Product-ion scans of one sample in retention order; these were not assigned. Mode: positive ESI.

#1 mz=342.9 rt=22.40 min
LARGE (over 30%): 256.1, 314.7, 324.8, 343.0
MEDIUM (5 to 30%): 104.1, 211.2, 231.1, 244.2, 258.9, 269.4, 274.3, 275.1, 293.2, 297.1, 299.3, 300.5, 313.6, 316.7, 318.9, 326.2, 327.9, 337.8

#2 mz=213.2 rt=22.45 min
LARGE (over 30%): 167.9, 185.0
MEDIUM (5 to 30%): 72.0, 85.9, 140.0, 213.0
SMALL (up to 5%): 184.3

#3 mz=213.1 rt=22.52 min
LARGE (over 30%): 168.0, 185.0
MEDIUM (5 to 30%): 71.9, 140.0
SMALL (up to 5%): 86.0, 156.9, 184.1

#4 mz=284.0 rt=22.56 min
LARGE (over 30%): 130.1
MEDIUM (5 to 30%): 132.1, 153.0, 170.1, 238.8, 266.9, 276.4
SMALL (up to 5%): 114.8, 154.9, 166.8

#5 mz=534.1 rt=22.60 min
LARGE (over 30%): 338.8, 420.1, 490.1, 498.4, 502.5, 503.9, 505.1, 515.3, 517.4
MEDIUM (5 to 30%): 296.5, 305.4, 317.1, 337.7, 366.9, 372.2, 382.0, 424.2, 435.2, 469.4, 470.1, 527.8, 530.2

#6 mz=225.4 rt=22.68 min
LARGE (over 30%): 85.0, 126.1, 164.8, 180.9, 196.1, 197.0, 198.1, 201.8, 206.9, 208.2, 225.1
MEDIUM (5 to 30%): 83.3, 84.1, 119.1, 123.0, 151.2, 156.9, 165.8, 167.1, 192.9, 207.5, 219.5

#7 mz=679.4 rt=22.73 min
LARGE (over 30%): 322.2, 435.3, 532.3, 548.4, 661.5, 679.5
MEDIUM (5 to 30%): 209.1, 453.6, 566.5, 617.2, 619.6, 660.9
SMALL (up to 5%): 392.5, 533.3

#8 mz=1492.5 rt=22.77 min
LARGE (over 30%): 908.8, 1106.0, 1284.6, 1320.0, 1361.9, 1406.7, 1422.1, 1431.0, 1447.4, 1449.7, 1459.4
MEDIUM (5 to 30%): 577.4, 736.9, 1228.5, 1234.3, 1240.8, 1282.7, 1332.2, 1355.6, 1404.7, 1428.8, 1448.4

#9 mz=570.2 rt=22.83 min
LARGE (over 30%): 507.5, 526.7, 551.5
MEDIUM (5 to 30%): 284.6, 390.3, 403.1, 427.1, 430.0, 433.5, 454.9, 471.3, 510.3, 523.2, 525.2, 527.3, 529.1, 541.2, 542.0, 543.3, 550.0, 552.4, 565.3

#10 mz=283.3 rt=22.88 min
LARGE (over 30%): 255.1, 265.1, 266.2, 283.2
MEDIUM (5 to 30%): 135.1, 153.9, 175.9, 188.5, 199.1, 222.8, 225.2, 226.1, 231.2, 237.2, 238.1, 239.1, 247.2, 250.3, 251.0, 260.7, 269.2, 277.6

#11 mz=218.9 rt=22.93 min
LARGE (over 30%): 108.9, 161.0, 163.1
MEDIUM (5 to 30%): 81.0, 108.3, 177.1, 200.5, 203.0
SMALL (up to 5%): 79.0, 123.0, 137.0, 201.2

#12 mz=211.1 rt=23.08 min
LARGE (over 30%): 70.0, 85.9, 183.0, 194.1
MEDIUM (5 to 30%): 137.9, 155.0, 182.2, 211.2
SMALL (up to 5%): 113.1, 127.0, 181.3, 191.9, 192.9

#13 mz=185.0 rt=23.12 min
LARGE (over 30%): 68.9, 81.0, 98.9
MEDIUM (5 to 30%): 71.0, 79.0, 87.0

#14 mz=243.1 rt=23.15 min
LARGE (over 30%): 172.0, 199.9, 216.1, 243.1
MEDIUM (5 to 30%): 173.1, 174.0, 190.0, 215.1, 217.0, 217.9
SMALL (up to 5%): 183.1, 198.8, 201.0, 212.7, 219.1

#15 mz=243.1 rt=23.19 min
LARGE (over 30%): 172.1, 199.9, 216.1
MEDIUM (5 to 30%): 174.1, 190.0, 217.3, 218.1, 243.1
SMALL (up to 5%): 173.2, 189.1, 191.2, 201.0, 219.1, 238.9

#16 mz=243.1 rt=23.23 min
LARGE (over 30%): 172.0, 200.0, 216.1, 243.2
MEDIUM (5 to 30%): 173.1, 174.1, 188.7, 189.9, 201.0, 215.2, 217.1, 217.9

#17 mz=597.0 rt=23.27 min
LARGE (over 30%): 227.1, 368.9, 417.5, 444.1, 466.0, 484.2, 520.5, 552.5, 569.0, 578.5
MEDIUM (5 to 30%): 200.3, 287.2, 311.1, 349.4, 356.3, 549.1, 550.5, 551.7, 559.2, 571.2, 579.3, 580.6

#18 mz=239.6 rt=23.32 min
LARGE (over 30%): 211.0, 222.2
MEDIUM (5 to 30%): 109.0, 133.0, 146.0, 158.1, 165.4, 169.8, 170.7, 182.0, 183.2, 192.8, 195.9, 197.3, 207.2, 212.1, 214.6, 215.8, 217.0, 220.7, 221.5, 223.4

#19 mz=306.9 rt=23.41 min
LARGE (over 30%): 212.9, 260.5, 264.3, 278.6, 279.2, 288.0, 289.0, 291.9, 307.2
MEDIUM (5 to 30%): 135.1, 153.0, 192.6, 234.3, 251.0, 262.0, 263.1, 270.2, 276.3, 277.5, 282.5, 283.2, 290.2

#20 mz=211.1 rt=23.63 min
LARGE (over 30%): 70.0, 86.0, 183.0
MEDIUM (5 to 30%): 98.0, 138.1, 155.0, 192.9, 194.2
SMALL (up to 5%): 137.1, 166.2, 167.1, 170.2, 210.9

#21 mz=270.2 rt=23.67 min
LARGE (over 30%): 242.1, 252.2, 253.1, 270.2
MEDIUM (5 to 30%): 163.8, 211.1, 216.1, 224.2, 226.3, 228.5, 232.0, 239.3, 241.0, 243.2, 244.8, 246.6, 251.2, 254.0, 260.2, 261.4, 264.7, 268.1

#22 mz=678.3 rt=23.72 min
LARGE (over 30%): 257.9, 322.8, 553.0, 574.6, 576.8, 614.7, 645.6, 647.0, 650.3, 659.3, 660.1, 678.5
MEDIUM (5 to 30%): 231.5, 297.8, 305.2, 395.7, 611.0, 616.9, 623.8, 634.8, 646.3, 661.3

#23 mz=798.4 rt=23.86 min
LARGE (over 30%): 537.1, 557.8, 695.3, 699.4, 701.5, 714.4, 718.2, 735.0, 738.3, 755.2, 761.8, 780.1, 781.9
MEDIUM (5 to 30%): 366.2, 385.8, 536.0, 574.7, 604.0, 667.4, 702.4, 733.4, 769.6

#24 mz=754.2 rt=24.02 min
LARGE (over 30%): 295.1, 397.0, 481.3, 491.6, 526.0, 579.3, 598.8, 612.1, 641.1, 690.0, 707.2, 709.0, 711.4, 735.2, 736.2, 736.9
MEDIUM (5 to 30%): 334.3, 377.4, 428.7, 441.1, 552.0, 641.7

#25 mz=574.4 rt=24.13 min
LARGE (over 30%): 461.3, 462.2
MEDIUM (5 to 30%): 257.3, 302.0, 322.5, 328.2, 344.7, 355.3, 448.7, 452.9, 460.2, 474.4, 477.2, 503.2, 530.2, 531.5, 544.9, 546.4, 547.3, 554.8, 556.4, 574.4

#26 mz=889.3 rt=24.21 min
LARGE (over 30%): 383.1, 627.3
MEDIUM (5 to 30%): 609.1, 612.9, 633.7, 661.2, 707.8, 758.0, 776.0, 777.8, 787.4, 829.3, 830.3, 834.5, 843.0, 844.2, 846.1, 867.7, 870.0, 870.6, 871.4, 872.2

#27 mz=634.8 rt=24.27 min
LARGE (over 30%): 516.9, 520.9, 602.7, 616.1, 616.9, 634.4, 635.1
MEDIUM (5 to 30%): 354.2, 477.4, 507.0, 513.1, 519.8, 522.1, 529.9, 536.2, 544.1, 548.0, 559.3, 589.3, 590.3, 606.2, 617.5

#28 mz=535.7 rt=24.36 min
LARGE (over 30%): 209.2, 262.6, 417.3, 420.5, 489.1, 505.9, 507.3, 517.1, 518.2, 534.2, 535.3
MEDIUM (5 to 30%): 247.0, 277.6, 333.7, 376.0, 384.1, 393.4, 437.2, 438.5, 462.1, 472.0, 490.1

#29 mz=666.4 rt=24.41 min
LARGE (over 30%): 413.9, 553.0, 576.4, 633.9, 648.2, 666.4
MEDIUM (5 to 30%): 259.0, 308.1, 319.7, 341.3, 392.3, 397.0, 421.0, 525.4, 526.1, 541.2, 551.8, 605.9, 618.3, 619.1, 630.2, 631.4

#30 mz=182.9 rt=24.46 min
LARGE (over 30%): 159.7
MEDIUM (5 to 30%): 122.9, 127.2, 128.9, 136.9, 138.1, 141.6, 154.1, 155.0, 158.5, 164.0, 164.8, 171.3, 182.9
SMALL (up to 5%): 83.9, 86.0, 122.2, 126.0, 140.1, 150.8

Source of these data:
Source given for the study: lichen-associated bacterial communities
MS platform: Ion trap LC/MS Thermo
Preparation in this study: Bacterial extracts analysed by LC-MS on a Thermo ion trap instrument in positive ionisation mode.
Method: positive mode, ion trap LC-MS
Dataset: lichen-associated bacterial communities extracts positive mode
Repository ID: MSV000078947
